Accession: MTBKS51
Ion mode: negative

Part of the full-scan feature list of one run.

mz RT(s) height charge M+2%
803.004 299 4.0e1 - -
785.994 299 3.2e1 - -
349.010 299 2.9e1 - -
115.922 299 1.4e1 - -
526.013 299 6.3e1 - -
717.080 299 6.1e1 - -
420.991 299 5.9e1 - -
307.174 299 4.3e1 - -
719.097 299 3.7e1 - -
441.012 299 3.0e1 - -
770.037 299 1.3e1 - -
395.008 300 4.6e1 - -
392.997 300 3.8e1 - -
143.955 300 3.6e1 - -
1125.066 300 3.5e1 - -
712.162 300 1.8e1 - -
751.062 300 1.8e1 - -
779.071 300 1.4e1 - -
187.942 300 4.6e1 - -
231.937 300 3.0e1 - -
116.012 300 1.6e1 - -
341.110 300 1.5e1 - -
658.069 300 7.1e0 - -
494.085 302 5.5e1 - -
415.196 302 8.1e0 - -
729.252 302 2.3e1 - -
753.237 303 5.1e1 - -
137.013 304 4.3e1 - -
173.875 304 1.4e1 - -
618.106 304 4.4e1 - -
359.154 304 1.7e1 - -
498.173 305 3.5e1 - -
615.202 305 1.4e1 - -
951.290 305 1.7e1 - -
262.874 305 6.1e0 - -
417.164 306 3.4e1 - -
119.052 306 6.4e1 - -
206.975 307 1.6e1 - -
120.056 308 1.2e1 - -
367.184 308 2.0e1 - -
183.020 308 1.1e1 - -
416.116 309 4.8e1 - -
415.202 309 4.5e1 - -
409.191 309 3.7e1 - -
427.206 309 3.8e1 - -
257.134 309 3.3e1 - -
561.139 309 1.4e1 - -
205.123 309 5.1e0 - -
728.058 310 8.1e0 - -
102.952 310 2.9e1 - -
100.938 310 9.2e0 - -
535.315 311 2.2e1 - -
117.933 311 1.8e1 - -
174.878 311 6.2e0 - -
753.231 311 2.3e1 - -
173.877 312 1.4e1 - -
533.171 313 4.3e1 - -
450.090 313 2.4e1 - -
793.287 313 1.2e1 - -
812.314 313 1.2e1 - -
943.366 313 6.1e0 - -
353.108 313 2.4e1 - -
819.250 314 2.2e1 - -
118.999 314 1.2e1 - -
134.992 315 1.8e1 - -
112.990 315 1.1e1 - -
103.924 316 1.5e1 - -
775.249 316 5.6e1 1 -
183.017 317 1.5e1 - -
842.303 317 1.2e1 - -
500.163 317 5.1e1 - -
173.875 317 1.0e1 - -
821.318 317 8.1e0 - -
753.236 318 3.7e1 - -
152.900 318 1.4e1 - -
115.923 318 2.1e1 - -
722.109 318 1.0e1 - -
745.313 319 4.0e1 - -
414.097 319 2.6e1 - -
842.139 319 2.0e1 - -
183.020 319 1.6e1 - -
100.933 319 1.1e1 - -
531.008 319 1.1e1 - -
577.008 319 4.9e1 - -
535.146 319 2.1e1 - -
760.254 319 1.5e1 - -
103.921 319 1.1e1 - -
797.288 320 5.0e1 - -
730.052 320 2.1e1 - -
627.007 320 8.1e0 - -
439.169 320 4.4e1 - -
178.986 320 1.3e1 - -
759.256 321 5.8e1 - -
777.334 321 4.8e1 - -
731.254 322 1.0e1 - -
427.106 322 1.8e1 - -
540.228 322 1.5e1 - -
173.872 322 1.4e1 - -
162.989 322 1.2e1 - -
793.329 323 1.5e1 - -
763.262 323 9.1e0 - -
780.349 323 7.3e0 - -
678.132 323 2.7e1 - -
901.283 323 2.0e1 - -
705.267 324 2.7e1 - -
561.107 324 8.1e0 - -
137.013 324 5.2e1 - -
179.112 324 3.6e1 - -
799.226 324 3.3e1 - -
206.985 324 1.7e1 - -
162.985 324 1.6e1 - -
800.197 324 1.5e1 - -
134.988 324 1.4e1 - -
112.990 324 1.4e1 - -
519.322 324 6.1e0 - -
757.234 325 4.5e1 - -
247.066 326 5.3e1 - -
839.312 326 9.1e0 - -
419.098 326 4.6e1 - -
613.157 326 4.5e1 - -
695.098 326 3.2e1 - -
277.079 326 1.6e1 - -
677.150 327 4.7e1 - -
367.108 327 3.5e1 - -
694.100 327 2.9e1 - -
117.931 327 1.0e1 - -
607.155 327 2.7e1 - -
535.317 327 2.0e1 - -
955.309 328 9.9e0 - -
734.279 328 1.2e1 - -
681.376 329 5.7e1 1 -
623.178 329 2.1e1 - -
133.011 329 1.5e1 - -
101.941 329 7.1e0 - -
823.298 329 1.7e1 - -
616.019 330 4.3e1 - -
660.274 330 1.8e1 - -
825.328 331 3.0e1 1 -
103.921 331 1.7e1 - -
183.019 331 1.7e1 - -
125.102 331 1.4e1 - -
229.023 332 1.0e1 - -
100.932 333 1.1e1 - -
843.315 333 9.7e0 - -
385.128 333 7.2e0 - -
137.013 333 4.3e1 - -
501.175 333 1.7e1 - -
206.980 333 1.7e1 - -
118.996 333 1.1e1 - -
174.885 333 1.0e1 - -
757.243 334 4.9e1 - -
134.993 334 1.0e1 - -
112.988 334 1.3e1 - -
162.985 334 1.3e1 - -
753.225 334 1.1e1 - -
731.046 334 7.7e0 - -
114.934 334 5.1e0 - -
102.951 335 3.0e1 - -
103.925 336 1.8e1 - -
519.323 336 1.2e1 - -
955.352 336 1.1e1 - -
869.307 337 1.1e1 - -
623.204 337 2.0e1 - -
174.881 337 1.0e1 - -
593.166 338 6.2e1 - -
115.922 338 2.3e1 - -
791.298 338 9.1e0 - -
776.266 338 1.5e1 - -
753.274 339 1.4e1 - -
523.357 339 4.7e1 - -
594.165 339 2.3e1 - -
777.290 339 1.5e1 - -
207.109 340 1.5e1 - -
173.873 340 1.0e1 - -
677.143 341 3.7e1 - -
713.226 341 2.6e1 - -
190.929 341 1.6e1 - -
385.138 341 1.3e1 - -
134.992 341 1.2e1 - -
871.320 341 7.1e0 - -
754.225 341 1.1e1 - -
101.943 341 1.1e1 - -
573.138 343 5.1e0 - -
554.091 343 1.5e1 - -
543.180 344 4.5e1 - -
795.311 344 7.1e0 - -
577.135 344 5.7e0 - -
100.933 344 1.2e1 - -
649.273 344 8.1e0 - -
137.011 345 4.6e1 - -
775.327 345 2.2e1 - -
613.157 346 3.7e1 - -
853.023 346 2.1e1 - -
787.247 346 1.6e1 - -
178.981 346 1.2e1 - -
592.607 346 8.1e0 - -
734.114 346 3.6e1 - -
1237.281 346 3.2e1 - -
690.096 346 2.9e1 - -
368.107 346 2.8e1 - -
694.121 346 2.1e1 - -
462.113 346 1.7e1 - -
117.934 346 1.6e1 - -
837.299 346 1.2e1 - -
779.301 347 4.0e1 - -
206.982 347 1.7e1 - -
647.279 347 1.3e1 - -
745.316 347 5.4e1 - -
839.309 347 5.3e1 1 -
860.230 347 3.6e1 - -
778.306 347 2.8e1 - -
790.304 347 2.2e1 - -
728.104 347 6.3e0 - -
746.307 348 2.2e1 1 -
764.331 349 3.4e1 - -
780.321 349 1.5e1 - -
112.990 349 1.1e1 - -
1121.338 350 1.0e1 - -
555.111 350 8.1e0 - -
521.334 351 5.4e1 - -
162.986 351 1.5e1 - -
768.385 351 6.1e0 - -
145.934 352 1.5e1 - -
959.312 352 1.1e1 - -
524.370 352 9.1e0 - -
451.221 352 2.0e1 - -
464.114 353 6.5e1 - -
103.923 353 1.9e1 - -
546.110 353 1.2e1 - -
137.014 353 4.1e1 - -
757.255 353 1.0e1 - -
521.344 354 6.0e1 - -
206.976 354 2.1e1 - -
173.875 354 1.4e1 - -
206.980 355 2.6e1 - -
100.932 355 1.5e1 - -
521.340 355 5.9e1 - -
101.943 355 1.3e1 - -
574.278 355 6.5e0 - -
835.354 356 3.0e1 1 -
118.997 356 1.0e1 - -
593.165 356 3.7e1 - -
183.018 356 1.6e1 - -
174.879 356 8.4e0 - -
134.990 356 8.3e0 - -
851.327 357 3.7e1 - -
960.288 358 1.9e1 - -
572.238 358 1.7e1 - -
565.351 358 8.1e0 - -
959.302 358 4.5e1 - -
835.337 358 3.7e1 - -
677.142 358 2.4e1 - -
615.248 358 1.2e1 - -
162.987 359 1.3e1 - -
103.928 359 1.1e1 - -
1111.407 360 2.5e1 - -
562.082 360 1.1e1 - -
532.047 360 5.8e1 - -
573.047 360 4.8e1 - -
1004.150 360 4.5e1 - -
1042.132 360 2.1e1 - -
844.102 360 1.8e1 - -
444.107 361 4.5e1 - -
152.902 361 4.2e1 - -
1500.284 361 3.7e1 1 -
573.286 361 3.7e1 - -
1060.140 361 2.3e1 - -
284.889 361 1.4e1 - -
518.091 361 6.0e1 - -
573.038 361 5.0e1 - -
152.898 361 3.9e1 - -
874.272 361 3.9e1 - -
1489.272 361 3.4e1 - -
290.991 361 3.3e1 - -
1001.297 361 3.0e1 - -
587.045 361 1.1e1 - -
979.199 362 6.1e1 - -
1000.308 362 5.4e1 - -
353.111 362 4.9e1 - -
579.034 362 3.2e1 - -
1077.094 362 1.8e1 - -
1063.125 362 1.6e1 - -
398.015 362 1.3e1 - -
1012.437 362 1.3e1 - -
691.955 362 4.1e1 - -
1502.284 362 2.4e1 - -
646.961 362 1.9e1 - -
564.083 362 1.9e1 - -
428.110 363 5.7e1 - -
496.110 363 5.1e1 - -
476.891 363 5.0e1 - -
1023.134 363 3.4e1 - -
717.086 363 9.1e0 - -
544.106 363 4.3e1 - -
449.075 363 3.2e1 - -
644.034 364 1.5e1 - -
765.391 364 1.3e1 - -
591.028 365 5.8e1 - -
592.024 365 2.0e1 - -
146.939 365 1.1e1 - -
183.020 366 1.6e1 - -
117.931 366 1.6e1 - -
190.931 367 8.1e0 - -
217.046 368 7.1e0 - -
102.950 368 3.2e1 - -
103.925 368 2.0e1 - -
620.279 368 5.1e0 - -
137.012 369 3.9e1 - -
178.987 369 1.3e1 - -
761.317 369 7.1e0 - -
521.334 369 3.5e1 - -
145.935 369 1.5e1 - -
522.350 369 7.1e0 - -
263.868 370 8.2e0 - -
789.289 370 1.8e1 - -
134.991 370 1.3e1 - -
173.877 371 1.4e1 - -
118.994 371 9.1e0 - -
206.978 371 2.3e1 - -
144.929 371 1.1e1 - -
146.940 372 2.0e1 - -
162.986 372 1.5e1 - -
442.123 372 7.8e0 - -
218.872 372 1.1e1 - -
607.378 373 1.8e1 - -
876.263 373 6.1e0 - -
493.109 373 4.7e1 - -
822.332 373 3.1e1 - -
691.094 373 1.9e1 - -
183.019 373 1.5e1 - -
561.327 374 2.0e1 - -
787.266 374 9.1e0 - -
112.991 374 7.1e0 - -
667.415 374 1.3e1 - -
102.953 375 2.6e1 - -
125.875 375 6.1e0 - -
190.936 376 1.2e1 - -
619.329 377 1.1e1 - -
707.177 377 5.9e0 - -
112.987 378 1.0e1 - -
133.017 378 7.1e0 - -
690.096 379 2.1e1 - -
223.062 379 1.0e1 - -
146.938 380 1.2e1 - -
125.931 380 8.9e0 - -
959.293 380 8.1e0 - -
137.014 380 4.7e1 - -
183.019 380 1.5e1 - -
667.404 380 1.2e1 - -
134.991 380 1.1e1 - -
101.943 380 1.0e1 - -
555.288 380 7.1e0 - -
102.953 381 3.4e1 - -
112.994 381 6.7e0 - -
615.289 382 1.3e1 - -
641.127 383 2.9e1 - -
223.109 383 1.6e1 - -
133.018 383 1.2e1 - -
174.877 383 1.1e1 - -
612.098 383 8.1e0 - -
104.931 383 6.1e0 - -
841.383 383 6.1e0 - -
179.111 383 2.7e1 - -
839.376 384 9.1e0 - -
564.356 384 6.1e0 - -
100.935 384 2.8e1 - -
599.270 384 5.1e0 - -
115.923 385 3.3e1 - -
640.124 385 3.3e1 - -
146.944 385 2.1e1 - -
162.986 385 1.5e1 - -
606.367 385 9.7e0 - -
393.027 385 9.1e0 - -
134.897 385 7.7e0 - -
187.854 385 6.1e0 - -
206.978 385 2.4e1 - -
617.281 385 1.6e1 - -
612.109 385 1.0e1 - -
439.040 386 1.4e1 - -
114.937 386 8.1e0 - -
629.265 386 5.1e0 - -
605.356 387 3.3e1 - -
134.989 387 1.4e1 - -
172.872 387 8.1e0 - -
352.857 387 7.1e0 - -
137.016 387 3.4e1 - -
561.340 387 1.4e1 - -
117.933 388 1.9e1 - -
795.312 388 1.1e1 - -
101.940 388 8.3e0 - -
492.107 388 4.4e1 - -
174.875 389 9.1e0 - -
625.226 390 1.0e1 - -
161.902 390 5.7e0 - -
205.131 390 9.1e0 - -
187.851 391 8.1e0 - -
145.935 392 1.5e1 - -
190.926 392 1.2e1 - -
677.146 392 1.1e1 - -
146.941 392 2.3e1 - -
